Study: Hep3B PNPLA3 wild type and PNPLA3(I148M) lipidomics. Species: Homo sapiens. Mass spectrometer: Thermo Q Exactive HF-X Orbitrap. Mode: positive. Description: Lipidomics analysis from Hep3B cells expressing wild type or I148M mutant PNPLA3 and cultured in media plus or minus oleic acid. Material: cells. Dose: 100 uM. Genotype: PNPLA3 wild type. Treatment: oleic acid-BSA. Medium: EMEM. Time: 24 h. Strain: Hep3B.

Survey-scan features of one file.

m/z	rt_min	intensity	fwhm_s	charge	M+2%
797.690	17.33	7.0e5	18	1	-
984.905	17.35	4.8e6	4	1	29
802.672	17.35	1.8e6	11	1	-
1026.945	17.35	1.1e6	6	-	-
384.325	17.35	9.0e5	155	-	-
1025.932	17.35	8.6e5	6	-	-
905.670	17.35	7.4e5	15	1	-
947.911	17.36	5.4e6	5	1	22
802.631	17.36	3.2e6	7	1	15
703.567	17.36	1.4e6	9	1	-
725.615	17.36	1.2e6	10	1	-
698.608	17.36	1.0e6	10	-	-
701.548	17.36	1.0e6	6	-	-
369.351	17.38	2.1e6	7	1	-
696.593	17.38	8.9e5	5	1	-
668.654	17.38	7.0e5	5	1	-
852.684	17.39	2.9e6	22	-	-
1164.833	17.39	1.0e6	7	1	-
642.616	17.41	7.0e5	4	1	-
680.667	17.42	2.9e6	6	-	-
878.699	17.42	7.0e5	33	-	-
853.690	17.44	1.4e6	25	-	-
269.226	17.45	2.3e6	10	1	-
1128.315	17.45	1.8e6	4	1	93
624.628	17.47	8.8e5	5	1	-
828.646	17.47	8.3e5	7	1	-
1335.211	17.47	6.5e5	4	1	-
1283.158	17.48	7.8e6	6	1	37
668.618	17.48	4.8e6	6	1	11
673.574	17.48	2.8e6	5	1	22
1310.167	17.48	2.0e6	7	1	53
1288.112	17.48	1.7e6	7	1	37
1350.173	17.48	9.7e5	4	1	45
689.548	17.48	8.6e5	5	1	-
313.274	17.48	7.2e5	5	-	-
633.582	17.48	6.8e5	6	1	-
844.731	17.48	6.1e5	11	-	-
699.589	17.49	7.4e6	5	1	-
395.352	17.49	2.8e6	4	1	-
715.563	17.49	2.6e6	5	1	17
